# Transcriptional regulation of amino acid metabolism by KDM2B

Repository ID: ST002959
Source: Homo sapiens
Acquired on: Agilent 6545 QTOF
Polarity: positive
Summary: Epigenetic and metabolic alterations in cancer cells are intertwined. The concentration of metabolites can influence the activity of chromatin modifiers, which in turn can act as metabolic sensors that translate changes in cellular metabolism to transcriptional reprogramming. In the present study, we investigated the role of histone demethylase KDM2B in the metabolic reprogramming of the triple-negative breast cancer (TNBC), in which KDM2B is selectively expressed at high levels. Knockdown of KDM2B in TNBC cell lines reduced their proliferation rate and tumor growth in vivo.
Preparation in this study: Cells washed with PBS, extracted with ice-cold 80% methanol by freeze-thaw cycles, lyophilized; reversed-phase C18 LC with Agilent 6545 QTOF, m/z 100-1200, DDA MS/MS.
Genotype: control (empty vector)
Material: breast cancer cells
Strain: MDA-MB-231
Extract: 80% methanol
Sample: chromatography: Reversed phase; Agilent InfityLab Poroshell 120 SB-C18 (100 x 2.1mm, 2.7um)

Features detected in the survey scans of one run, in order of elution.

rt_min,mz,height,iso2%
18.19,331.248,6.8e5,-
18.19,417.228,4.9e5,-
18.19,381.373,4.7e5,-
18.19,380.224,3.3e5,-
18.19,415.422,3.3e5,-
18.19,449.255,3.1e5,-
18.19,435.275,3.0e5,-
18.19,216.195,2.8e5,-
18.19,723.530,2.5e5,-
18.19,646.515,2.2e5,-
18.19,602.535,2.1e5,-
18.19,339.195,2.1e5,-
18.20,345.318,8.6e5,-
18.22,869.650,1.1e6,36
18.22,679.675,1.0e6,-
18.22,401.255,5.5e5,-
18.22,414.251,3.7e5,-
18.22,355.251,2.0e5,-
18.23,412.250,1.3e6,-
18.23,435.397,5.0e5,-
18.23,569.416,4.8e5,-
18.23,139.042,3.8e5,-
18.23,205.161,3.8e5,-
18.23,369.229,2.6e5,-
18.23,426.420,2.6e5,-
18.23,256.263,2.4e5,-
18.24,552.491,8.4e5,-
18.24,568.500,5.0e5,-
18.24,91.057,3.9e5,-
18.24,811.792,3.1e5,-
18.24,407.247,2.4e5,-
18.24,85.100,2.2e5,-
18.24,925.805,2.1e5,-
18.24,498.470,2.0e5,-
18.25,400.404,4.5e5,-
18.25,349.259,1.9e5,-
18.26,339.345,9.8e5,-
18.26,199.010,8.0e5,-
18.26,121.987,5.1e5,-
18.26,208.011,4.1e5,-
18.26,557.475,3.8e5,-
18.26,634.386,2.9e5,-
18.26,322.951,2.7e5,-
18.26,111.080,2.3e5,-
18.26,928.835,1.7e5,-
18.26,343.302,1.7e5,-
18.27,722.525,5.2e5,-
18.27,131.961,4.5e5,-
18.27,468.466,3.6e5,-
18.27,642.482,3.0e5,-
18.27,685.578,2.4e5,-
18.27,678.540,2.2e5,-
18.27,271.226,2.1e5,-
18.28,564.426,1.5e6,-
18.28,452.425,1.1e6,-
18.28,750.557,8.5e5,-
18.28,530.477,7.8e5,-
18.28,556.444,3.5e5,-
18.28,482.437,3.1e5,-
18.28,134.035,2.2e5,-
18.28,374.369,2.2e5,-
18.28,346.320,1.8e5,-
18.30,405.299,3.9e5,-
18.30,497.474,3.8e5,-
18.30,97.731,3.6e5,-
18.30,630.390,2.4e5,-
18.31,297.278,3.0e5,-
18.32,162.005,2.6e5,-
18.32,183.101,2.2e5,-
18.32,334.185,1.7e5,-
18.33,270.278,2.3e5,-
18.33,310.310,2.0e5,-
18.33,255.231,1.7e5,-
18.34,565.431,4.4e5,-
18.34,151.123,2.1e5,-
18.34,125.107,2.1e5,-
18.34,811.793,2.0e5,-
18.36,177.980,9.6e5,-
18.36,530.338,4.0e5,-
18.36,763.336,3.2e5,-
18.36,629.389,2.9e5,-
18.36,210.006,2.3e5,-
18.36,313.291,1.9e5,-
18.38,120.979,1.2e6,-
18.38,615.412,1.1e6,-
18.38,809.818,5.8e5,-
18.38,139.123,3.3e5,-
18.38,572.531,3.1e5,-
18.38,672.413,2.7e5,-
18.38,566.478,1.9e5,-
18.38,408.367,1.9e5,-
18.39,396.407,4.5e5,-
18.39,470.438,3.7e5,-
18.39,169.086,2.4e5,-
18.39,265.252,1.8e5,-
18.40,592.495,3.3e5,-
18.40,308.294,2.5e5,-
18.40,841.845,2.0e5,-
18.40,241.226,1.9e5,-
18.40,179.978,1.8e5,-
18.40,496.421,1.8e5,-
18.41,617.412,2.2e5,-
18.41,375.219,1.9e5,-
18.42,86.097,1.1e6,-
18.42,348.335,3.3e5,-
18.42,368.388,3.0e5,-
18.42,223.180,2.0e5,-
18.43,296.935,1.8e5,-
18.43,90.092,1.7e5,-
18.44,135.032,6.1e5,-
18.44,129.979,6.1e5,-
18.44,962.632,4.8e5,-
18.44,492.405,3.7e5,-
18.44,421.322,3.4e5,-
18.44,473.457,2.1e5,-
18.46,190.038,2.8e5,-
18.47,153.005,5.3e5,-
18.47,374.325,3.4e5,-
18.48,464.372,9.2e5,-
18.48,952.867,3.3e5,-
18.48,631.495,1.9e5,-
18.48,281.246,1.9e5,-
18.49,552.487,3.4e5,-
18.49,519.459,3.0e5,-
18.49,256.226,2.5e5,-
18.49,448.348,2.2e5,-
18.49,937.855,2.1e5,-
18.50,177.007,7.6e5,-
18.50,340.335,2.5e5,-
18.50,167.154,2.4e5,-
18.52,125.986,5.1e5,-
18.52,503.430,2.3e5,-
18.54,572.485,3.2e5,-
18.54,235.180,2.7e5,-
18.54,951.869,2.2e5,-
18.54,213.184,1.9e5,-
18.55,474.449,3.4e5,-
18.56,150.015,5.6e5,-
18.56,183.101,1.7e5,-
18.57,153.138,2.7e5,-
18.58,103.007,4.7e5,-
18.59,313.143,1.8e5,-
18.61,105.072,1.5e6,-
18.61,100.112,1.5e6,-
18.61,158.012,1.3e6,-
18.61,236.073,4.8e5,-
18.61,83.061,2.6e5,-
18.61,303.942,1.8e5,-
18.61,280.926,1.8e5,-
18.62,125.107,1.9e5,-
18.62,558.469,1.8e5,-
18.63,84.960,6.0e5,-
18.65,532.473,3.0e5,-
18.65,108.081,2.6e5,-
18.65,169.085,2.1e5,-
18.65,553.411,1.9e5,-
18.65,442.451,1.7e5,-
18.66,94.065,4.9e5,-
18.66,302.881,2.9e5,-
18.67,284.913,2.3e5,-
18.67,279.890,1.8e5,-
18.68,260.920,1.9e5,-
18.70,142.961,2.1e5,-
18.70,337.910,2.0e5,-
18.70,664.805,1.9e5,-
18.71,200.945,3.8e5,-
18.71,163.133,2.6e5,-
18.72,117.102,2.6e5,-
18.73,766.851,2.4e5,-
18.74,280.926,2.2e5,-
18.75,174.127,5.8e5,-
18.75,201.979,2.5e5,-
18.76,156.952,7.5e5,-
18.78,104.075,3.3e5,-
18.78,141.050,3.1e5,-
18.79,119.980,5.4e5,-
18.79,91.056,4.9e5,-
18.79,195.015,4.0e5,-
18.79,190.983,2.3e5,-
18.80,362.838,2.2e5,-
18.81,364.832,1.1e6,-
18.81,186.981,6.5e5,-
18.81,769.329,1.9e5,-
18.82,308.919,1.1e6,-
18.82,408.845,3.3e5,-
18.82,376.817,2.0e5,-
18.83,338.906,3.4e5,-
18.83,410.838,2.9e5,-
18.83,188.978,2.5e5,-
18.84,319.914,1.2e6,-
18.84,178.999,8.7e5,-
18.84,146.974,5.5e5,-
18.84,318.908,2.6e5,-
18.85,314.910,1.9e5,-
18.87,300.885,8.4e5,-
18.87,128.979,3.2e5,-
18.88,171.989,1.4e6,-
18.88,86.953,3.3e5,-
18.88,769.055,1.9e5,-
18.89,160.953,6.2e5,-
